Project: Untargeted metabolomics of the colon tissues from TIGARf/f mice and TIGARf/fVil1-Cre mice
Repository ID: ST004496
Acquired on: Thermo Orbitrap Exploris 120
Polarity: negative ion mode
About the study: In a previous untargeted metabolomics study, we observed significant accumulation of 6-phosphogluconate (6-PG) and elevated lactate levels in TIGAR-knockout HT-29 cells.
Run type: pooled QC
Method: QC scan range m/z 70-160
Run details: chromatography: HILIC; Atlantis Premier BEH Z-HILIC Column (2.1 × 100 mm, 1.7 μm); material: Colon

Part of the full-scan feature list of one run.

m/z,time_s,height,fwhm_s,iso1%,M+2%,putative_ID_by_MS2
84.9906,320,1.4e5,4,-,-,
146.9659,321,3.3e6,254,0,1,
141.0169,322,1.7e6,3,-,-,
132.0302,322,4.9e5,5,5,-,C4H7NO4 [M-H]-
88.0404,322,3.2e5,3,4,-,
141.0169,323,1.6e6,3,-,-,
141.0169,327,1.6e6,11,-,-,
89.0243,327,7.4e5,2,0,-,
88.0404,327,2.5e5,2,-,-,
96.0203,327,1.5e5,2,-,-,
134.8946,328,2.7e5,4,-,-,
89.0244,328,7.6e5,2,0,-,
126.9050,328,2.1e5,3,-,-,
85.0043,330,4.0e5,4,-,-,
89.0244,330,7.7e5,2,-,-,
93.0206,330,5.6e5,3,-,-,
96.0203,330,1.5e5,2,-,-,
117.0193,332,8.6e5,1,6,-,
73.0295,332,5.4e5,2,5,1,
134.8946,332,2.6e5,7,-,-,
88.0404,332,2.1e5,7,-,-,
120.0315,333,1.1e6,9,-,-,
85.0043,333,4.0e5,3,-,-,
126.9050,333,2.1e5,115,-,-,
96.0203,333,1.6e5,3,-,-,
93.0206,333,5.8e5,4,-,-,
89.0244,336,7.7e5,6,-,-,
85.0043,337,4.0e5,2,-,-,
128.0353,337,2.0e5,5,-,-,
141.0169,338,1.5e6,2,-,-,
89.0244,338,7.8e5,2,-,-,
128.0353,338,1.9e5,2,-,-,
85.0043,339,4.9e5,4,-,-,
88.0404,339,1.9e5,3,-,-,
89.0243,339,7.4e5,1,-,-,
93.0206,339,5.6e5,2,-,-,
128.0353,341,2.0e5,2,-,-,
83.0250,341,5.3e5,14,-,-,
85.0043,342,4.3e5,5,-,-,
78.9590,344,6.6e5,2,-,-,
96.0203,344,1.5e5,4,-,-,
120.0315,344,1.1e6,5,-,-,
133.0142,344,1.4e5,4,-,-,C4H5O5-
96.9696,345,7.0e5,3,-,-,
128.0353,345,2.0e5,4,-,-,
93.0207,345,5.5e5,4,-,-,
88.0404,345,1.9e5,7,-,-,
141.0169,346,1.4e6,6,-,-,
120.0315,346,1.1e6,7,-,-,
112.0517,346,7.0e5,4,-,-,
93.0206,346,5.9e5,11,-,-,
88.0404,347,2.0e5,4,-,-,
134.8946,349,2.6e5,12,-,-,
112.0518,349,7.1e5,2,-,-,
128.0353,349,2.1e5,8,-,-,
96.0203,349,1.6e5,6,-,-,
134.0472,350,2.9e5,46,-,-,C5H4N5-
78.9590,350,5.6e5,6,-,-,
85.0043,350,4.8e5,13,-,-,
140.0118,350,2.4e5,2,-,-,
120.0315,351,1.0e6,8,-,-,
93.0206,351,5.5e5,2,-,-,
134.8946,351,2.3e5,6,-,-,
88.0403,351,1.9e5,5,-,-,
140.0118,351,1.8e5,2,-,-,
133.0142,353,1.8e5,6,-,-,C4H5O5-
115.0037,354,1.3e5,3,-,-,C4H3O4-
128.0353,355,1.9e5,2,-,-,
133.0142,355,1.9e5,2,-,-,C4H5O5-
89.0244,356,7.2e5,3,-,-,
88.0404,356,1.9e5,7,-,-,
96.0203,356,1.5e5,4,-,-,
120.0315,359,1.0e6,1,-,-,
128.0353,360,2.0e5,12,-,-,
85.0043,360,3.6e5,2,-,-,
141.0169,363,1.1e6,2,-,-,
120.0315,363,1.0e6,6,-,-,
83.0250,365,4.9e5,8,-,-,
134.0473,366,2.7e5,3,-,-,
120.0315,366,1.0e6,3,-,-,
93.0206,367,5.6e5,2,-,-,
133.0142,367,3.4e5,12,-,-,C4H5O5-
134.8946,367,2.5e5,3,-,-,
96.0203,367,1.5e5,8,-,-,C3H2N3O-
96.9601,367,8.5e5,3,-,-,
116.9285,367,7.1e5,234,-,-,
128.0353,368,1.8e5,3,-,-,
96.0203,369,1.4e5,2,-,-,C3H2N3O-
93.0206,370,5.6e5,6,-,-,
83.0251,370,4.7e5,3,-,-,
134.0473,371,2.7e5,4,-,-,
133.0142,372,3.3e5,7,-,-,C4H5O5-
88.0404,372,1.8e5,4,-,-,
96.0203,372,1.5e5,2,-,-,C3H2N3O-
115.0037,372,1.4e5,20,-,-,
89.0244,373,6.7e5,4,-,-,
85.0043,374,4.7e5,12,-,-,
128.0353,374,1.8e5,11,-,-,
93.0206,375,5.0e5,2,-,-,
96.0203,375,1.4e5,3,-,-,
89.0244,376,6.5e5,5,-,-,
141.0169,377,1.0e6,3,-,-,
134.8946,377,1.9e5,4,-,-,
120.0315,379,9.7e5,6,-,-,
93.0206,379,5.1e5,4,-,-,
96.0203,380,1.4e5,4,-,-,
89.0244,381,6.3e5,5,-,-,
120.0315,383,9.7e5,6,-,-,
134.0472,383,2.8e5,2,-,-,
128.0353,383,1.8e5,3,-,-,
93.0206,384,5.3e5,6,-,-,
85.0043,384,3.2e5,2,-,-,
141.0169,384,1.0e6,5,-,-,
88.0404,384,1.7e5,11,-,-,
89.0243,385,6.3e5,5,-,-,
120.0315,386,9.4e5,1,-,-,
93.0206,386,4.9e5,1,-,-,
88.0404,386,1.7e5,2,-,-,
120.0315,387,9.6e5,4,-,-,
93.0206,387,5.1e5,2,-,-,
141.0169,388,1.0e6,5,-,-,
88.0404,388,1.8e5,3,-,-,
93.0206,389,5.2e5,2,-,-,
96.0203,389,1.4e5,8,-,-,
141.0169,391,1.0e6,3,-,-,
89.0244,391,6.3e5,4,-,-,
128.0353,391,1.8e5,4,-,-,
93.0206,392,5.1e5,4,-,-,
134.8946,392,1.7e5,4,-,-,
85.0043,392,3.8e5,10,-,-,
88.0404,393,1.7e5,4,-,-,
120.0315,394,9.8e5,8,-,-,
133.0142,395,2.5e5,3,-,-,C4H5O5-
134.8946,395,1.8e5,1,-,-,
88.0404,395,1.7e5,2,4,-,
96.0203,395,1.4e5,2,-,-,
89.0244,396,6.2e5,7,-,-,
83.0251,396,4.8e5,3,-,-,
96.0203,397,1.4e5,4,-,-,
88.0404,399,1.7e5,5,-,-,
141.0169,400,1.1e6,8,-,-,
83.0250,400,5.1e5,36,-,-,
120.0315,401,9.7e5,3,-,-,
141.0169,402,1.1e6,5,-,-,
85.0043,402,3.5e5,2,-,-,
134.8946,403,1.6e5,12,-,-,
93.0207,403,5.1e5,6,-,-,
96.0203,403,1.4e5,8,-,-,
128.0353,405,1.9e5,13,-,-,
89.0244,406,6.4e5,7,-,-,
93.0206,406,5.1e5,6,-,-,
85.0043,406,4.4e5,6,-,-,
133.0142,406,1.8e5,3,-,-,C4H5O5-
141.0169,407,1.0e6,3,-,-,
88.0404,407,1.7e5,7,-,-,
128.0353,410,1.8e5,4,-,-,
120.0315,410,9.6e5,13,-,-,
93.0206,410,5.2e5,4,4,-,
88.0404,411,1.7e5,4,-,-,
141.0169,412,1.1e6,5,-,-,
89.0244,413,6.3e5,6,-,-,
96.0203,413,1.4e5,7,-,-,
128.0353,414,1.8e5,3,-,-,
96.0203,416,1.4e5,5,-,-,
88.0404,417,1.7e5,9,-,-,
134.8946,417,1.4e5,9,-,-,
93.0206,419,4.9e5,7,-,-,
85.0043,419,3.8e5,12,-,-,
141.0169,422,1.0e6,9,-,-,
96.0203,422,1.4e5,4,-,-,
85.0043,423,4.1e5,9,-,-,
93.0206,427,4.9e5,9,-,-,
96.0203,427,1.3e5,5,-,-,
89.0244,429,5.5e5,5,-,-,
112.0516,431,7.4e5,152,-,-,C4H6N3O-
141.0169,431,1.0e6,5,-,-,
88.0404,431,1.5e5,3,-,-,
89.0244,433,5.4e5,4,-,-,
128.0353,433,1.7e5,6,-,-,
96.0203,433,1.3e5,2,-,-,
120.0315,434,9.3e5,6,-,-,
83.0251,434,4.8e5,4,4,-,
93.0206,435,4.9e5,7,-,-,
96.0203,436,1.4e5,3,-,-,
85.0043,436,3.6e5,6,-,-,
120.0315,438,9.3e5,3,-,-,
85.0043,438,3.4e5,2,-,-,
128.0353,438,1.6e5,2,-,-,
88.0404,439,1.5e5,4,-,-,
89.0244,440,5.3e5,4,-,-,
93.0206,440,4.8e5,4,-,-,
96.0203,440,1.3e5,14,-,-,
120.0315,440,9.1e5,3,-,-,
141.0169,441,1.0e6,6,-,-,
83.0251,442,4.9e5,2,-,-,
89.0244,443,5.2e5,2,-,-,
141.0169,444,1.1e6,2,-,-,
88.0404,444,1.5e5,2,-,-,
83.0251,444,4.8e5,2,-,-,
88.0404,445,1.5e5,2,-,-,
83.0250,446,4.9e5,2,-,-,
120.0315,446,9.1e5,7,-,-,
93.0206,446,4.7e5,3,-,-,
83.0251,447,4.8e5,2,-,-,
134.0473,447,2.3e5,2,-,-,C5H4N5-
141.0169,448,1.1e6,6,-,-,
89.0244,449,5.0e5,3,-,-,
85.0043,450,4.7e5,12,-,-,
85.0043,452,4.8e5,7,-,-,
89.0244,453,5.0e5,6,-,-,
88.0404,454,1.5e5,6,-,-,
96.0203,454,1.3e5,4,-,-,
141.0169,456,1.1e6,10,-,-,
93.0206,456,4.7e5,7,-,-,
120.0315,459,8.8e5,2,-,-,
128.0353,459,1.6e5,24,-,-,
88.0403,459,1.4e5,2,-,-,
89.0244,460,4.9e5,6,-,-,
126.9050,461,1.9e5,35,-,-,
120.0315,461,8.8e5,4,-,-,
134.0472,463,2.4e5,9,-,-,C5H4N5-
83.0251,464,4.9e5,2,-,-,
89.0244,464,4.7e5,3,-,-,
83.0251,466,4.8e5,2,-,-,
88.0404,467,1.4e5,3,-,-,
120.0315,468,8.8e5,3,-,-,
93.0206,468,4.6e5,5,-,-,
141.0169,470,1.1e6,5,-,-,
89.0244,470,4.6e5,3,-,-,
120.0315,471,8.8e5,7,-,-,
93.0206,471,4.7e5,20,-,-,
83.0251,476,4.8e5,4,-,-,
128.0353,476,1.6e5,9,-,-,
141.0169,477,1.2e6,3,-,-,
89.0244,478,4.4e5,5,-,-,
120.0315,479,8.6e5,4,-,-,
83.0251,480,4.7e5,5,-,-,
141.0169,481,1.1e6,6,-,-,
134.0472,481,2.3e5,5,-,-,C5H4N5-
89.0244,483,4.2e5,4,-,-,
85.0044,485,3.5e5,4,-,-,
128.0353,486,1.5e5,16,-,-,
85.0043,489,4.5e5,6,-,-,
89.0244,489,4.2e5,7,-,-,
141.0169,490,1.1e6,4,-,-,
120.0315,492,8.7e5,11,-,-,
93.0206,493,4.6e5,6,-,-,
141.0169,494,1.2e6,6,-,-,
83.0251,495,4.6e5,4,4,-,
134.0473,495,2.3e5,4,-,-,C5H4N5-
101.0609,495,1.5e5,4,-,-,
126.9050,498,2.0e5,22,-,-,
120.0315,498,8.9e5,4,-,-,
93.0206,498,4.7e5,4,-,-,
141.0169,501,1.1e6,3,-,-,
128.0353,501,1.5e5,15,-,-,
120.0315,503,9.2e5,6,-,-,
96.0203,505,1.4e5,7,-,-,
93.0206,505,4.9e5,9,-,-,
89.0244,506,3.6e5,6,-,-,
93.0206,508,4.9e5,4,-,-,
96.0203,508,1.3e5,3,-,-,
83.0251,508,4.4e5,10,-,-,
126.9050,508,2.0e5,8,-,-,
134.0473,510,2.2e5,4,-,-,C5H4N5-
120.0315,512,9.6e5,11,-,-,
85.0043,512,5.5e5,7,-,-,
89.0244,512,3.4e5,2,-,-,
96.0203,512,1.3e5,4,-,-,
93.0206,513,4.9e5,4,4,-,
134.0472,514,2.2e5,5,-,-,C5H4N5-
93.0206,515,5.0e5,5,-,-,
141.0169,515,1.1e6,7,-,-,
83.0251,515,4.1e5,4,-,-,
126.9050,516,2.1e5,7,-,-,
128.0353,516,1.3e5,2,-,-,
89.0244,518,3.3e5,3,-,-,
128.0353,518,1.4e5,5,-,-,
120.0315,518,9.8e5,7,-,-,
89.0244,520,3.1e5,8,-,-,
134.0472,520,2.2e5,27,-,-,C5H4N5-
85.0043,522,4.6e5,6,-,-,
120.0315,522,1.0e6,9,-,-,
93.0206,522,5.2e5,4,-,-,
128.0353,525,1.4e5,5,-,-,
73.0295,526,1.4e5,15,-,-,
96.0203,526,1.4e5,3,-,-,
126.9050,527,2.2e5,11,-,-,
89.0244,528,2.9e5,4,-,-,
96.0203,528,1.4e5,2,-,-,
85.0043,528,4.6e5,4,-,-,
128.0353,528,1.5e5,6,-,-,
120.0315,529,1.0e6,3,-,-,
96.0203,530,1.4e5,2,-,-,
85.0043,531,4.5e5,2,-,-,
120.0315,531,1.0e6,3,-,-,
89.0244,532,2.8e5,6,-,-,
93.0207,533,5.3e5,5,-,-,
141.0169,534,1.0e6,4,-,-,
120.0316,535,1.1e6,4,-,-,
96.0203,535,1.4e5,6,-,-,
128.0353,535,1.4e5,5,-,-,
93.0206,535,5.5e5,7,-,-,
85.0043,535,5.3e5,7,-,-,
85.0043,538,4.5e5,4,-,-,
96.0203,539,1.4e5,6,-,-,
120.0316,539,1.0e6,4,-,-,
93.0206,539,5.4e5,3,-,-,
89.0244,540,2.6e5,4,-,-,
128.0353,540,1.4e5,5,-,-,
141.0169,540,9.6e5,6,-,-,
93.0206,541,5.4e5,4,-,-,
94.9806,541,1.4e5,2,-,-,
73.0295,542,1.5e5,15,-,-,
134.0473,542,1.9e5,3,-,-,C5H4N5-
141.0169,543,9.4e5,4,-,-,
89.0244,544,2.5e5,4,-,-,
120.0315,545,1.0e6,4,-,-,
96.0203,546,1.4e5,6,-,-,
94.9806,546,1.4e5,6,-,-,
85.0044,547,5.5e5,4,-,-,
120.0315,549,1.0e6,5,-,-,
93.0206,549,5.6e5,8,-,-,
96.0203,549,1.5e5,3,-,-,
94.9806,549,1.3e5,3,-,-,
89.0244,550,2.4e5,8,-,-,
73.0295,551,1.6e5,9,-,-,
112.0518,552,6.4e5,4,5,-,C4H6N3O-
120.0316,553,1.1e6,5,-,-,
93.0206,553,5.7e5,9,-,-,
128.0353,554,1.3e5,3,-,-,
141.0169,554,9.4e5,10,-,-,
98.9490,555,1.4e5,75,-,-,
141.0169,556,9.3e5,2,-,-,
89.0244,556,2.4e5,2,-,-,
120.0316,559,1.1e6,6,-,-,
128.0353,559,1.4e5,8,-,-,
85.0043,560,6.8e5,3,-,-,
94.9806,561,1.3e5,6,-,-,
85.0043,562,4.1e5,3,-,-,
89.0244,562,2.4e5,7,-,-,
141.0169,563,9.6e5,3,-,-,
120.0316,563,1.1e6,3,-,-,
101.0608,563,2.2e5,75,-,-,
96.0203,563,1.5e5,14,-,-,
93.0207,564,5.6e5,8,-,-,
120.0316,565,1.1e6,4,-,-,
89.0244,566,2.4e5,6,-,-,
73.0295,566,1.6e5,19,-,-,
141.0169,567,9.6e5,6,-,-,
93.0206,567,5.5e5,2,-,-,
128.0353,567,1.3e5,2,-,-,
96.0203,568,1.5e5,6,-,-,
126.9050,569,2.4e5,43,-,-,
94.9806,569,1.3e5,3,-,-,
93.0206,571,6.0e5,5,-,-,
135.0424,571,1.3e5,6,-,-,C4H3N6-
93.0206,574,6.1e5,3,4,-,
135.0424,574,1.3e5,3,-,-,C4H3N6-
120.0315,578,1.2e6,18,-,-,
80.0016,578,1.4e5,6,-,-,
84.9906,580,1.3e5,6,-,-,
93.0206,580,6.2e5,6,-,-,
135.0424,581,1.3e5,7,-,-,C4H3N6-
93.0206,584,6.1e5,3,4,-,
135.0424,584,1.3e5,3,-,-,C4H3N6-
93.0206,590,6.0e5,7,-,-,
120.0316,591,1.1e6,7,-,-,
135.0425,591,1.4e5,7,-,-,C4H3N6-
120.0315,593,1.1e6,2,-,-,
93.0206,594,5.8e5,2,-,-,
93.0206,595,5.9e5,3,-,-,
120.0315,596,1.1e6,3,-,-,
93.0206,598,5.7e5,2,-,-,
